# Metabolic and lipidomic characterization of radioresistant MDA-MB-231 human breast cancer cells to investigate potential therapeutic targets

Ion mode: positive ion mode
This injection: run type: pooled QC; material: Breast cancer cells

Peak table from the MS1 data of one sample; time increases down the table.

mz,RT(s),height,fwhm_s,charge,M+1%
895.1,6,1.8e4,5,-,-
763.6,6,1.6e4,4,-,-
776.4,6,1.5e4,12,-,-
1009.1,6,2.9e4,1,1,92
720.7,6,2.0e4,1,-,-
579.2,6,1.8e4,2,-,-
825.5,6,1.8e4,3,1,55
508.6,6,1.7e4,5,-,-
626.7,6,1.7e4,4,-,-
622.8,6,1.6e4,9,-,-
626.8,6,1.9e4,12,-,-
812.8,6,1.9e4,3,-,-
985.5,6,1.6e4,4,-,-
687.2,6,1.6e4,2,-,-
734.4,7,2.4e4,11,-,-
684.0,7,2.0e4,7,-,-
828.5,7,1.7e4,2,-,-
784.0,7,1.5e4,6,-,-
719.4,7,1.5e4,4,-,-
610.8,7,3.5e4,9,-,-
594.2,7,2.3e4,5,-,-
600.9,7,1.8e4,4,-,-
784.4,7,2.5e4,1,-,-
808.5,7,2.4e4,11,-,-
757.8,7,1.9e4,2,-,-
564.1,7,1.9e4,6,-,-
1036.3,7,1.8e4,4,1,86
703.3,7,1.6e4,11,-,-
504.6,7,1.6e4,5,-,-
617.9,7,1.5e4,1,1,60
758.1,7,2.7e4,3,-,-
718.4,7,2.3e4,4,-,-
814.6,7,2.0e4,8,-,-
836.5,7,1.9e4,3,-,-
1040.1,7,1.8e4,4,1,65
1087.3,7,1.5e4,2,-,-
831.9,7,2.0e4,6,-,-
1035.5,7,1.6e4,2,-,-
744.5,7,1.9e4,7,-,-
612.1,7,1.7e4,4,-,-
733.4,7,2.8e4,6,-,-
833.0,7,2.0e4,5,-,-
748.3,7,1.9e4,6,1,54
611.6,7,1.9e4,9,-,-
1008.5,7,1.8e4,4,-,-
1130.0,7,1.7e4,1,-,-
766.3,7,1.6e4,4,1,67
733.0,8,2.8e4,1,1,56
816.5,8,2.3e4,8,-,-
824.6,8,1.9e4,5,-,-
1036.6,8,1.9e4,4,-,-
984.6,8,1.8e4,3,-,-
1169.4,8,1.6e4,2,-,-
616.9,8,1.5e4,7,-,-
896.3,8,2.0e4,1,1,65
822.2,8,1.6e4,9,-,-
792.4,8,1.6e4,7,-,-
565.1,8,1.5e4,5,-,-
1055.1,8,1.5e4,1,-,-
782.5,8,2.3e4,6,-,-
795.5,8,2.1e4,4,-,-
606.8,8,1.6e4,4,-,-
1041.3,8,1.7e4,4,1,78
591.2,8,1.5e4,1,-,-
825.0,8,2.0e4,7,-,-
606.6,8,1.7e4,4,-,-
624.3,8,1.9e4,5,-,-
820.5,8,1.9e4,2,-,-
627.6,8,1.6e4,15,-,-
642.0,8,1.6e4,5,-,-
808.8,8,1.9e4,8,-,-
748.5,8,1.8e4,1,-,-
782.2,8,1.6e4,1,-,-
685.0,8,1.6e4,12,-,-
575.5,8,1.5e4,2,-,-
1167.9,8,1.8e4,2,-,-
1061.7,8,1.6e4,1,-,-
578.5,9,3.3e4,4,1,48
577.1,9,2.4e4,2,-,-
1056.2,9,1.8e4,2,-,-
814.7,9,1.7e4,1,-,-
706.5,9,2.0e4,5,-,-
703.1,9,1.8e4,1,-,-
833.9,9,1.7e4,8,-,-
1169.2,9,1.7e4,3,1,72
580.0,9,1.6e4,4,-,-
1015.2,9,1.6e4,4,1,46
687.9,9,1.5e4,12,1,68
668.2,9,1.5e4,2,-,-
732.2,9,2.7e4,1,-,-
754.4,9,1.7e4,4,-,-
1035.1,9,1.6e4,1,-,-
822.4,9,1.9e4,3,-,-
1014.4,9,3.0e4,2,-,-
797.6,9,1.7e4,7,-,-
537.1,9,1.6e4,6,-,-
762.5,9,3.1e4,6,1,39
785.3,9,2.5e4,2,-,-
608.4,9,2.5e4,6,-,-
625.0,9,1.9e4,6,-,-
585.0,9,1.8e4,2,-,-
680.1,9,1.6e4,1,-,-
686.8,9,1.5e4,6,-,-
797.4,9,1.5e4,5,-,-
810.8,9,1.5e4,2,-,-
563.1,9,3.5e4,9,-,-
768.5,9,1.9e4,6,-,-
805.8,9,1.7e4,5,-,-
591.6,9,1.6e4,3,-,-
597.0,9,1.5e4,5,-,-
720.1,9,2.5e4,2,-,-
821.0,9,1.9e4,2,-,-
522.8,9,1.8e4,6,-,-
623.3,9,1.6e4,5,-,-
986.1,9,1.6e4,6,-,-
1009.6,10,2.9e4,5,-,-
641.1,10,1.8e4,1,-,-
762.3,10,2.9e4,5,-,-
585.2,10,2.3e4,3,-,-
1055.8,10,1.7e4,2,1,88
623.3,10,1.7e4,7,-,-
1032.5,10,1.6e4,3,-,-
826.1,10,1.6e4,3,-,-
608.6,10,3.0e4,3,-,-
805.1,10,2.5e4,12,-,-
895.6,10,2.4e4,12,-,-
985.2,10,2.3e4,5,-,-
832.5,10,2.0e4,17,1,83
577.4,10,2.0e4,5,-,-
705.4,10,1.7e4,5,-,-
799.4,10,1.7e4,2,-,-
842.8,10,1.7e4,4,1,74
830.5,10,1.6e4,10,-,-
785.8,10,3.2e4,1,-,-
594.3,10,2.6e4,8,-,-
703.5,10,1.9e4,13,-,-
774.4,10,1.9e4,6,-,-
834.8,10,1.7e4,8,-,-
1168.8,10,1.7e4,0,-,-
772.5,10,1.5e4,7,-,-
1009.3,10,3.0e4,11,-,-
532.1,10,2.4e4,9,-,-
747.4,10,1.9e4,6,-,-
823.0,10,1.9e4,8,-,-
791.1,10,1.8e4,8,-,-
607.2,10,1.7e4,3,-,-
1169.3,10,1.7e4,5,1,79
640.5,10,1.6e4,11,-,-
796.7,10,2.1e4,4,-,-
824.4,10,2.0e4,8,-,-
1035.8,10,1.7e4,1,-,-
598.5,10,1.6e4,8,1,60
945.0,10,1.5e4,5,-,-
1071.9,10,1.5e4,6,1,84
593.2,10,1.8e4,1,-,-
780.6,10,1.6e4,2,-,-
842.2,10,1.5e4,2,1,82
1014.1,10,2.4e4,3,-,-
806.4,10,1.9e4,13,-,-
1042.8,10,1.5e4,5,-,-
609.2,11,2.0e4,2,-,-
748.4,11,1.6e4,4,-,-
841.0,11,1.6e4,1,-,-
810.3,11,2.2e4,3,-,-
590.9,11,1.6e4,4,-,-
1033.6,11,1.5e4,9,-,-
616.0,11,1.5e4,6,-,-
1036.1,11,1.9e4,9,-,-
704.4,11,1.8e4,10,-,-
575.9,11,1.8e4,5,-,-
1033.4,11,1.7e4,12,-,-
806.6,11,1.6e4,9,1,66
687.1,11,1.6e4,12,-,-
735.5,11,1.6e4,8,-,-
817.2,11,2.6e4,3,-,-
1041.9,11,1.7e4,6,1,86
597.9,11,1.6e4,3,-,-
800.0,11,3.0e4,6,-,-
817.0,11,2.7e4,7,-,-
810.5,11,2.6e4,1,1,75
1009.6,11,2.5e4,3,-,-
718.4,11,2.2e4,5,-,-
615.1,11,1.9e4,11,-,-
564.1,11,1.8e4,5,-,-
1044.0,11,1.8e4,3,1,63
504.6,11,1.8e4,2,-,-
508.5,11,1.7e4,5,-,-
1054.0,11,1.7e4,4,-,-
1042.4,11,1.6e4,2,1,77
677.0,11,1.6e4,8,-,-
598.7,11,1.6e4,3,-,-
821.2,11,1.5e4,1,-,-
810.9,11,1.5e4,2,-,-
1071.4,11,1.5e4,2,-,-
1058.6,11,1.5e4,3,-,-
630.8,11,1.5e4,10,-,-
781.2,11,1.5e4,1,-,-
593.1,11,2.7e4,3,-,-
746.6,11,2.3e4,2,1,77
1035.4,11,1.9e4,6,-,-
704.7,11,1.9e4,5,-,-
533.1,11,1.6e4,4,-,-
784.7,11,3.4e4,8,-,-
585.1,11,2.3e4,3,-,-
608.0,11,2.0e4,5,-,-
815.7,11,2.0e4,12,-,-
806.2,11,1.6e4,16,-,-
564.2,11,2.9e4,2,-,-
522.1,11,2.1e4,3,-,-
824.8,11,2.0e4,8,-,-
832.1,11,2.0e4,7,-,-
612.2,11,1.9e4,1,-,-
1039.3,11,1.8e4,6,-,-
721.2,11,1.8e4,5,-,-
794.5,11,1.6e4,7,-,-
794.5,11,1.6e4,10,-,-
985.6,11,1.5e4,3,-,-
820.2,12,3.3e4,4,-,-
816.8,12,2.7e4,12,-,-
832.8,12,2.2e4,3,-,-
822.6,12,2.1e4,5,-,-
775.2,12,2.0e4,3,-,-
799.3,12,1.9e4,5,-,-
790.6,12,1.9e4,6,-,-
1035.0,12,1.9e4,3,-,-
809.5,12,1.8e4,7,-,-
1041.5,12,1.8e4,5,-,-
811.6,12,1.7e4,8,-,-
640.8,12,1.7e4,5,-,-
585.2,12,1.5e4,1,-,-
1056.9,12,1.5e4,3,1,84
628.8,12,1.5e4,4,-,-
746.4,12,2.9e4,5,-,-
782.5,12,2.5e4,6,-,-
1035.7,12,2.3e4,1,-,-
1037.1,12,1.7e4,4,-,-
777.0,12,1.7e4,4,-,-
1045.6,12,1.6e4,2,-,-
1038.6,12,1.5e4,7,-,-
564.6,12,1.5e4,2,-,-
824.2,12,1.5e4,3,-,-
841.0,12,1.5e4,2,-,-
625.4,12,1.5e4,3,-,-
818.1,12,2.9e4,2,-,-
816.7,12,2.5e4,3,-,-
799.6,12,2.4e4,14,-,-
986.3,12,2.1e4,9,-,-
1040.8,12,2.0e4,6,-,-
579.3,12,1.9e4,2,-,-
984.8,12,1.9e4,1,-,-
522.4,12,1.8e4,15,-,-
641.7,12,1.7e4,2,-,-
1084.8,12,1.7e4,3,-,-
685.1,12,1.6e4,12,-,-
733.5,12,2.5e4,7,-,-
790.2,12,2.2e4,7,-,-
608.8,12,2.7e4,9,-,-
748.4,12,2.0e4,6,-,-
504.5,12,1.8e4,5,-,-
790.9,12,1.6e4,7,-,-
614.0,12,1.5e4,3,-,-
614.9,12,2.0e4,6,-,-
577.9,12,2.8e4,7,-,-
611.1,12,2.3e4,2,-,-
794.4,12,1.5e4,3,-,-
582.8,12,1.5e4,1,-,-
768.5,12,2.2e4,3,1,62
1034.4,12,1.8e4,10,-,-
684.0,12,1.7e4,6,-,-
782.9,12,1.6e4,1,-,-
626.6,12,1.6e4,7,-,-
522.7,13,2.0e4,5,-,-
578.7,13,3.2e4,8,-,-
594.5,13,3.0e4,4,-,-
734.7,13,2.2e4,1,-,-
772.7,13,1.8e4,8,1,69
825.8,13,1.6e4,1,1,58
563.6,13,2.1e4,1,-,-
532.4,13,2.1e4,1,-,-
1168.2,13,1.9e4,4,-,-
798.5,13,1.9e4,4,-,-
703.8,13,1.8e4,2,-,-
1008.3,13,1.6e4,3,-,-
1019.0,13,1.5e4,2,1,62
610.2,13,2.4e4,5,-,-
611.2,13,2.4e4,1,-,-
777.1,13,2.2e4,2,-,-
809.2,13,1.7e4,2,-,-
850.1,13,1.6e4,2,-,-
768.0,13,1.5e4,2,-,-
562.7,14,2.8e4,2,-,-
585.1,14,2.2e4,3,-,-
626.9,14,2.2e4,12,-,-
810.5,14,2.1e4,4,-,-
808.6,14,2.1e4,5,-,-
815.3,14,2.0e4,5,-,-
686.1,14,1.7e4,11,-,-
772.7,14,1.5e4,5,-,-
730.5,14,1.5e4,6,-,-
734.5,14,2.7e4,7,-,-
895.5,14,2.4e4,8,-,-
816.0,14,1.8e4,3,-,-
894.4,14,1.5e4,3,-,-
813.6,14,1.5e4,7,-,-
775.1,14,2.5e4,5,-,-
616.9,14,1.8e4,6,-,-
750.5,14,1.5e4,1,-,-
563.2,14,3.5e4,6,-,-
823.3,14,2.3e4,1,-,-
815.0,14,2.2e4,16,-,-
835.1,14,1.8e4,5,-,-
609.6,14,1.7e4,2,-,-
1053.5,14,1.7e4,1,-,-
537.1,14,1.6e4,8,1,46
752.3,14,1.6e4,3,-,-
944.0,14,1.5e4,2,-,-
817.0,14,2.8e4,6,-,-
576.8,14,2.7e4,9,-,-
718.4,14,2.4e4,12,-,-
1036.1,14,2.1e4,2,-,-
792.3,14,1.9e4,5,1,76
616.6,14,1.9e4,8,1,61
706.7,14,1.6e4,1,-,-
563.8,14,1.5e4,2,-,-
750.3,14,1.5e4,5,-,-
1027.1,14,1.5e4,14,1,86
818.0,14,3.0e4,5,-,-
578.3,14,2.5e4,7,-,-
532.1,14,2.4e4,9,-,-
824.9,14,2.2e4,4,-,-
783.5,14,2.1e4,9,-,-
1036.8,14,2.0e4,1,-,-
1042.2,14,1.5e4,3,-,-
685.5,14,1.5e4,1,-,-
758.4,14,3.3e4,9,-,-
746.4,14,2.6e4,3,1,67
576.2,14,2.1e4,10,-,-
575.5,14,1.8e4,4,-,-
795.8,14,1.7e4,8,-,-
622.9,14,1.6e4,7,-,-
783.1,14,1.6e4,5,-,-
610.8,14,3.1e4,11,-,-
775.4,14,1.9e4,3,1,75
704.3,14,1.8e4,8,-,-
608.0,14,1.8e4,4,-,-
706.5,14,1.8e4,7,-,-
1015.5,14,1.5e4,7,-,-
640.8,15,1.7e4,9,-,-
818.2,15,2.6e4,1,-,-
608.7,15,3.0e4,15,-,-
1037.2,15,1.7e4,1,-,-
792.3,15,1.7e4,6,-,-
1040.0,15,1.6e4,5,-,-
782.5,15,3.0e4,5,-,-
800.1,15,3.4e4,2,-,-
507.7,15,3.2e4,1,-,-
609.8,15,2.7e4,11,-,-
805.1,15,2.1e4,1,-,-
612.5,15,2.0e4,26,-,-
797.3,15,1.8e4,2,-,-
1169.2,15,1.5e4,6,-,-
767.8,15,1.5e4,1,-,-
733.5,15,2.5e4,4,-,-
607.4,15,2.0e4,13,-,-
721.3,15,1.8e4,5,-,-
809.8,15,1.7e4,2,-,-
504.5,15,1.7e4,3,-,-
1169.3,15,1.5e4,4,-,-
758.1,16,2.0e4,2,-,-
1069.8,16,1.8e4,1,1,76
785.5,16,3.3e4,5,-,-
610.5,16,3.1e4,7,-,-
611.1,16,2.6e4,2,-,-
774.5,16,2.2e4,7,-,-
833.0,16,2.0e4,5,-,-
768.4,16,2.1e4,4,-,-
596.9,16,1.5e4,7,-,-
702.4,16,1.5e4,2,-,-
785.0,16,3.4e4,8,-,-
746.4,16,3.0e4,11,-,-
895.4,16,2.6e4,5,-,-
1035.4,16,2.0e4,2,-,-
1168.2,16,1.8e4,4,-,-
832.5,16,1.8e4,2,-,-
758.9,16,2.8e4,3,-,-
609.7,16,2.6e4,9,-,-
684.1,16,1.8e4,6,-,-
594.5,16,3.1e4,8,-,-
732.3,16,3.1e4,1,-,-
1014.2,16,2.3e4,7,-,-
596.0,16,2.2e4,13,1,47
593.2,16,2.0e4,3,-,-
822.5,16,2.0e4,5,-,-
595.9,16,1.8e4,11,-,-
821.7,16,1.8e4,15,-,-
776.2,16,1.9e4,7,-,-
590.8,16,1.7e4,8,-,-
719.6,16,1.5e4,3,-,-
628.6,16,1.5e4,3,-,-
959.9,16,2.2e4,1,-,-
